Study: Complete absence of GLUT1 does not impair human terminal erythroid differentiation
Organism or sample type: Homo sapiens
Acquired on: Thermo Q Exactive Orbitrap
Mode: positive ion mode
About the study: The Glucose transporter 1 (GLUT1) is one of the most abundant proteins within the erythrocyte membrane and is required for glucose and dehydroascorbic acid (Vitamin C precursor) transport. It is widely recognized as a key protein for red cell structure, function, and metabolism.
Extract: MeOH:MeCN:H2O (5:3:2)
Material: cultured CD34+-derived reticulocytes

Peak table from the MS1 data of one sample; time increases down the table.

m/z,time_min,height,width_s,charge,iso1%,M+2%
327.251,2.12,1.2e4,4,-,-,-
322.077,2.13,2.7e5,2,-,-,-
225.060,2.13,2.3e5,2,-,-,-
337.074,2.13,2.1e5,2,-,-,-
277.179,2.13,1.7e5,2,-,-,-
299.061,2.13,1.7e5,2,-,-,-
337.234,2.13,1.1e5,3,1,10,-
315.092,2.13,9.4e4,2,-,-,-
307.187,2.13,9.1e4,2,-,-,-
337.104,2.13,8.5e4,2,-,-,-
332.279,2.13,8.1e4,2,-,-,-
248.059,2.13,7.9e4,2,-,-,-
332.119,2.13,7.5e4,2,-,-,-
170.096,2.13,6.3e4,2,-,-,-
302.232,2.13,5.9e4,2,-,-,-
285.206,2.13,4.7e4,2,-,-,-
450.354,2.13,3.9e4,2,-,-,-
264.090,2.13,3.8e4,2,-,-,-
623.328,2.13,3.3e4,4,1,34,-
526.292,2.13,3.2e4,2,-,-,-
361.234,2.13,2.7e4,3,-,-,-
284.294,2.13,2.0e4,4,-,-,-
408.331,2.13,2.0e4,5,-,-,-
452.358,2.13,1.5e4,3,-,-,-
592.396,2.13,1.5e4,4,-,-,-
364.305,2.13,1.4e4,3,-,-,-
376.305,2.14,1.8e5,2,1,20,-
191.179,2.14,1.3e5,2,1,15,-
420.331,2.14,1.1e5,3,1,23,-
381.260,2.14,9.1e4,3,-,-,-
135.117,2.14,6.7e4,2,-,-,-
151.096,2.14,6.3e4,3,-,-,-
464.358,2.14,4.4e4,2,-,-,-
252.120,2.14,3.6e4,2,-,-,-
425.287,2.14,3.3e4,3,-,-,-
213.185,2.14,3.0e4,3,-,-,-
430.390,2.14,2.8e4,3,-,-,-
341.268,2.14,2.7e4,2,-,-,-
121.101,2.14,1.6e4,2,-,-,-
339.250,2.15,1.2e5,3,1,21,-
281.247,2.15,8.7e4,7,1,17,-
193.122,2.15,3.1e4,3,-,-,-
449.362,2.15,1.8e4,2,-,-,-
369.384,2.15,1.0e4,4,-,-,-
314.269,2.15,1.0e4,4,-,-,-
195.101,2.16,2.3e5,2,-,-,-
487.091,2.16,1.9e5,3,1,37,24
447.099,2.16,1.7e5,4,1,37,19
429.088,2.16,1.1e5,4,1,37,21
465.109,2.16,1.1e5,2,1,39,-
167.070,2.16,1.1e5,2,-,-,-
123.079,2.16,1.0e5,3,-,-,-
510.167,2.16,7.5e4,3,1,43,22
82.053,2.16,6.9e4,3,-,-,-
482.136,2.16,6.7e4,2,1,38,-
355.070,2.16,4.7e4,3,-,-,-
357.278,2.16,4.7e4,2,-,-,-
327.214,2.16,4.2e4,8,1,22,-
273.109,2.16,3.1e4,2,-,-,-
503.065,2.16,2.9e4,2,-,-,-
225.043,2.16,2.7e4,3,-,-,-
342.373,2.16,1.7e4,4,-,-,-
279.159,2.16,1.0e4,6,-,-,-
182.009,2.17,2.2e5,2,-,-,-
391.146,2.17,5.1e4,5,1,26,-
381.118,2.17,3.4e4,6,-,-,-
197.190,2.17,1.6e4,5,-,-,-
305.245,2.17,1.3e4,23,-,-,-
233.154,2.17,1.3e4,4,-,-,-
512.415,2.17,9.0e3,3,-,-,-
363.250,2.17,8.6e3,2,-,-,-
213.146,2.17,8.0e3,3,-,-,-
723.515,2.17,7.6e3,3,-,-,-
281.174,2.17,7.7e4,2,-,-,-
533.431,2.17,3.9e4,4,1,32,-
281.165,2.17,3.1e4,3,-,-,-
166.097,2.17,2.0e4,6,-,-,-
527.403,2.17,1.8e4,3,-,-,-
305.232,2.17,1.6e4,10,-,-,-
363.310,2.17,1.2e4,3,-,-,-
321.204,2.17,1.0e4,3,-,-,-
385.292,2.17,8.4e3,2,-,-,-
502.292,2.18,2.6e5,3,1,24,5
524.275,2.18,8.3e4,3,1,26,-
279.232,2.18,3.4e4,20,-,-,-
227.200,2.18,3.0e4,4,-,-,-
546.256,2.18,2.7e4,3,-,-,-
400.378,2.18,2.2e4,4,-,-,-
237.221,2.18,2.0e4,3,-,-,-
186.185,2.18,1.3e4,3,-,-,-
450.095,2.18,1.2e4,3,-,-,-
118.123,2.18,7.8e3,3,-,-,-
197.151,2.19,3.8e4,2,-,-,-
255.232,2.19,3.2e4,3,-,-,-
463.378,2.19,1.4e4,8,-,-,-
459.134,2.19,1.1e4,4,-,-,-
179.143,2.19,1.1e4,7,-,-,-
111.117,2.19,7.6e3,4,-,-,-
547.483,2.20,7.2e4,4,1,37,-
492.405,2.20,6.1e4,3,1,28,-
73.066,2.20,3.6e4,2,-,-,-
419.288,2.20,1.8e4,3,-,-,-
95.086,2.20,9.1e3,9,-,-,-
790.565,2.20,8.5e3,3,-,-,-
698.529,2.20,6.8e3,3,-,-,-
623.356,2.21,2.5e5,2,1,38,-
618.400,2.21,2.3e5,2,-,-,-
165.091,2.21,1.2e5,2,-,-,-
293.209,2.21,6.1e4,3,-,-,-
271.227,2.21,4.2e4,3,-,-,-
253.216,2.21,3.5e4,3,-,-,-
319.224,2.21,3.2e4,16,-,-,-
470.369,2.21,2.8e4,3,-,-,-
505.389,2.21,1.7e4,3,2,76,-
403.241,2.21,1.5e4,11,-,-,-
342.300,2.21,1.1e4,13,-,-,-
774.599,2.21,9.3e3,7,-,-,-
463.131,2.21,8.3e3,4,-,-,-
100.064,2.22,2.4e5,2,-,-,-
437.374,2.22,1.6e5,2,1,34,-
72.069,2.22,1.6e5,2,-,-,-
289.154,2.22,1.2e5,2,-,-,-
221.154,2.22,1.1e5,2,-,-,-
126.103,2.22,8.4e4,2,-,-,-
87.092,2.22,7.9e4,4,-,-,-
266.212,2.22,7.7e4,2,-,-,-
98.072,2.22,7.5e4,13,-,-,-
112.087,2.22,7.5e4,33,-,-,-
98.985,2.22,6.7e4,2,-,-,-
312.326,2.22,6.3e4,3,1,22,-
359.342,2.22,4.7e4,4,1,28,-
382.316,2.22,3.9e4,2,-,-,-
312.362,2.22,3.5e4,5,-,-,-
426.343,2.22,3.1e4,3,-,-,-
70.066,2.22,2.6e4,4,-,-,-
155.047,2.22,2.5e4,2,-,-,-
99.092,2.22,2.5e4,4,-,-,-
74.061,2.22,2.5e4,18,-,-,-
387.272,2.22,2.4e4,2,-,-,-
150.103,2.22,1.7e4,11,-,-,-
202.180,2.22,1.5e4,50,-,-,-
203.143,2.22,1.4e4,3,-,-,-
112.051,2.22,1.3e4,16,-,-,-
117.066,2.22,1.2e4,3,-,-,-
226.216,2.22,1.2e4,21,-,-,-
452.277,2.22,1.2e4,5,-,-,-
152.118,2.22,1.2e4,18,-,-,-
358.295,2.22,1.0e4,2,-,-,-
176.092,2.22,8.3e3,5,-,-,-
140.082,2.23,2.2e5,9,1,6,-
123.079,2.23,2.1e5,2,-,-,-
417.345,2.23,2.0e5,2,1,28,-
219.211,2.23,1.7e5,2,1,14,-
82.053,2.23,1.5e5,2,-,-,-
179.093,2.23,1.5e5,9,-,-,-
360.311,2.23,1.2e5,2,-,-,-
198.185,2.23,1.2e5,2,-,-,-
365.266,2.23,1.2e5,2,1,26,-
163.098,2.23,8.0e4,3,-,-,-
388.342,2.23,7.5e4,2,-,-,-
211.109,2.23,6.8e4,2,-,-,-
235.169,2.23,6.0e4,2,-,-,-
497.345,2.23,5.0e4,2,-,-,-
440.421,2.23,4.9e4,1,-,-,-
163.148,2.23,4.8e4,2,-,-,-
536.416,2.23,3.4e4,2,-,-,-
338.290,2.23,3.2e4,2,-,-,-
195.123,2.23,2.5e4,2,-,-,-
369.300,2.23,2.3e4,2,-,-,-
325.274,2.23,1.9e4,3,-,-,-
121.102,2.23,1.8e4,3,-,-,-
550.290,2.23,1.3e4,2,-,-,-
370.368,2.23,1.2e4,2,-,-,-
107.061,2.23,1.2e4,14,-,-,-
774.533,2.23,1.0e4,16,-,-,-
200.237,2.23,8.6e3,6,-,-,-
128.144,2.23,8.3e3,4,-,-,-
448.363,2.23,2.7e5,3,1,28,-
404.337,2.23,2.1e5,2,1,26,-
492.389,2.23,1.5e5,2,1,30,-
409.292,2.23,1.4e5,3,1,27,-
453.319,2.23,9.9e4,2,1,27,-
122.072,2.23,8.3e4,9,-,-,-
335.219,2.23,6.1e4,3,-,-,-
151.097,2.23,5.7e4,3,-,-,-
432.369,2.23,5.4e4,3,1,26,-
293.175,2.23,4.5e4,2,-,-,-
528.309,2.23,4.3e4,3,1,27,-
136.087,2.23,4.1e4,9,-,-,-
476.395,2.23,3.8e4,2,-,-,-
330.264,2.23,3.3e4,3,-,-,-
161.082,2.23,2.2e4,11,-,-,-
264.268,2.23,2.0e4,14,-,-,-
255.193,2.23,2.0e4,2,-,-,-
425.266,2.23,1.9e4,2,-,-,-
121.064,2.23,1.7e4,8,-,-,-
135.079,2.23,1.7e4,31,-,-,-
127.087,2.23,1.3e4,16,-,-,-
506.421,2.23,1.2e4,2,-,-,-
211.206,2.23,1.0e4,7,-,-,-
